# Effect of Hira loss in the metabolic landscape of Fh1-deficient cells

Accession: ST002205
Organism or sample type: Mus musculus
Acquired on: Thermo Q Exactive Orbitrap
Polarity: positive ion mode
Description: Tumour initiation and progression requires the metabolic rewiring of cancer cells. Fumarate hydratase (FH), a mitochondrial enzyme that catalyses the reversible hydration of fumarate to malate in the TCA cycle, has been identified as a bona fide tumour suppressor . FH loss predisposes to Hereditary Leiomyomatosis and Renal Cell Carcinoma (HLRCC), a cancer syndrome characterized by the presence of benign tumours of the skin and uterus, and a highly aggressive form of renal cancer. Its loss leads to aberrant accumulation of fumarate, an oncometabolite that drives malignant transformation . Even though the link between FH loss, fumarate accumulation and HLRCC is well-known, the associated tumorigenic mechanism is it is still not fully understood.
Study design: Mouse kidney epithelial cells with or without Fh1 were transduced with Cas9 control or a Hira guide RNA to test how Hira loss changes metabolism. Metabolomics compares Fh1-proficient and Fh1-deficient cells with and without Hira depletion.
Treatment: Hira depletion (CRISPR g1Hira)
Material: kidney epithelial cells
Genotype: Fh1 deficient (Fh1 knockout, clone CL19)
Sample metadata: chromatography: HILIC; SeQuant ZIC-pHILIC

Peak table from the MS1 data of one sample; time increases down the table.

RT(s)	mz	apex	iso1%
83	125.000	7.8e5	-
83	87.510	7.7e5	-
83	754.571	7.7e5	-
83	800.614	7.0e5	68
83	417.357	6.7e5	-
83	738.540	6.0e5	-
83	820.582	5.3e5	-
83	727.544	5.1e5	-
83	78.174	4.7e5	-
83	526.431	4.7e5	-
83	570.456	3.8e5	-
83	78.391	3.4e5	-
83	87.397	3.2e5	-
83	81.616	2.8e5	-
83	88.064	2.2e5	-
83	432.368	2.1e5	-
84	690.542	2.2e6	43
84	436.399	1.8e6	25
84	184.073	1.8e6	-
84	692.557	1.4e6	51
84	628.381	1.4e6	86
84	584.356	1.3e6	65
84	84.283	1.2e6	-
84	822.633	7.5e5	48
84	87.175	7.1e5	-
84	862.628	6.2e5	-
84	311.185	6.1e5	-
84	842.624	6.1e5	-
84	380.337	5.3e5	-
84	243.183	5.3e5	-
84	79.840	5.3e5	-
84	184.067	5.1e5	-
84	462.415	4.6e5	-
84	438.378	4.5e5	-
84	196.648	4.4e5	-
84	392.185	4.4e5	-
84	550.350	4.1e5	-
84	698.510	4.0e5	-
84	806.601	3.1e5	-
84	82.951	2.7e5	-
84	84.731	2.2e5	-
85	771.607	2.3e6	79
85	774.597	2.1e6	54
85	359.164	1.6e6	-
85	562.343	1.1e6	51
85	259.169	7.8e5	-
85	395.242	7.5e5	-
85	190.144	6.3e5	-
85	572.333	5.9e5	-
85	608.386	5.2e5	-
85	328.211	5.0e5	-
85	231.159	4.8e5	-
85	760.655	4.7e5	-
85	399.246	4.7e5	-
85	781.591	4.1e5	51
85	350.326	3.7e5	-
85	344.315	3.4e5	-
85	177.054	3.4e5	-
86	267.122	2.3e6	22
86	675.542	1.9e6	54
86	406.352	1.4e6	-
86	606.369	1.3e6	56
86	272.185	1.3e6	-
86	84.620	1.3e6	-
86	838.628	1.2e6	-
86	518.316	1.1e6	56
86	219.173	9.5e5	-
86	343.169	8.1e5	-
86	496.303	6.7e5	-
86	277.179	6.6e5	-
86	822.597	5.8e5	-
86	376.190	5.6e5	-
86	676.454	5.3e5	-
86	78.174	5.1e5	-
86	394.352	5.0e5	-
86	738.447	5.0e5	-
86	430.279	4.7e5	-
86	677.493	4.6e5	-
86	163.111	4.3e5	-
86	715.545	4.3e5	-
86	370.331	4.3e5	-
86	419.240	3.7e5	-
86	421.259	3.3e5	-
87	648.379	1.8e6	32
87	689.558	1.5e6	-
87	518.258	1.1e6	-
87	540.330	1.1e6	62
87	440.281	1.0e6	-
87	323.185	9.7e5	-
87	736.431	9.4e5	-
87	288.253	8.1e5	-
87	790.620	8.1e5	-
87	255.159	7.5e5	-
87	428.300	7.5e5	-
87	98.984	7.0e5	-
87	466.329	5.7e5	-
87	530.287	5.6e5	-
87	780.458	5.3e5	-
87	443.272	5.1e5	-
87	379.248	4.5e5	-
87	522.319	4.2e5	-
87	721.587	3.6e5	-
88	692.405	1.3e6	41
88	140.011	5.7e5	-
88	510.355	4.1e5	-
88	286.136	4.0e5	-
88	97.040	3.5e5	-
88	824.484	2.9e5	-
90	207.159	2.3e6	-
90	604.353	1.9e6	28
90	239.128	1.1e6	-
90	438.297	1.1e6	-
90	520.334	1.0e6	-
90	155.047	9.9e5	-
90	224.185	8.2e5	-
90	564.358	8.1e5	-
90	434.338	5.4e5	-
90	413.323	4.7e5	-
90	550.386	4.2e5	-
90	228.196	3.8e5	-
90	341.153	3.8e5	-
91	358.222	1.9e6	21
91	400.342	1.8e6	20
91	476.306	1.5e6	-
91	398.326	1.4e6	-
91	163.075	1.2e6	-
91	426.357	7.1e5	-
91	482.324	7.0e5	-
91	158.154	5.9e5	-
91	209.153	5.6e5	-
91	839.632	5.3e5	-
91	374.062	4.8e5	-
91	249.185	3.9e5	-
91	482.405	3.7e5	-
91	386.253	3.3e5	-
92	516.301	2.3e6	24
92	192.138	2.2e6	-
92	432.280	2.1e6	-
92	482.360	2.0e6	30
92	472.275	1.9e6	-
92	371.326	1.6e6	-
92	163.133	1.5e6	-
92	372.310	1.5e6	-
92	329.153	1.3e6	-
92	480.344	1.3e6	-
92	370.295	1.2e6	-
92	468.308	1.1e6	-
92	244.190	1.0e6	-
92	508.376	9.3e5	-
92	153.091	8.8e5	-
92	171.102	8.3e5	-
92	272.258	5.9e5	-
92	399.358	3.8e5	-
92	285.180	3.8e5	-
93	245.186	2.0e6	-
93	257.149	1.6e6	-
93	428.249	1.6e6	-
93	345.184	7.7e5	-
93	145.133	6.6e5	-
93	316.177	5.4e5	-
93	199.112	4.8e5	-
93	353.207	4.6e5	-
93	230.139	4.0e5	-
93	271.165	3.9e5	-
93	334.295	3.9e5	-
93	325.158	3.2e5	-
94	203.139	2.3e6	-
94	193.143	2.0e6	-
94	165.113	1.9e6	-
94	384.221	1.0e6	-
94	313.175	7.3e5	-
94	188.128	7.1e5	-
94	262.143	6.5e5	-
94	288.143	6.4e5	-
94	183.102	5.8e5	-
94	146.117	4.9e5	-
94	167.107	4.8e5	-
94	226.107	4.7e5	-
94	244.118	4.6e5	-
94	118.065	4.5e5	-
94	169.086	4.1e5	-
94	217.107	4.0e5	-
94	213.112	3.4e5	-
95	195.123	2.4e6	-
95	422.183	2.0e6	-
95	505.221	2.0e6	-
95	228.123	1.9e6	-
95	506.205	1.7e6	-
95	233.149	1.4e6	-
95	380.173	1.3e6	-
95	190.053	1.2e6	-
95	438.178	1.1e6	-
95	225.134	9.9e5	-
95	396.168	8.9e5	-
95	213.123	7.4e5	-
95	336.147	7.0e5	-
95	198.112	6.4e5	-
95	204.123	6.3e5	-
95	246.133	6.1e5	-
95	180.102	6.0e5	-
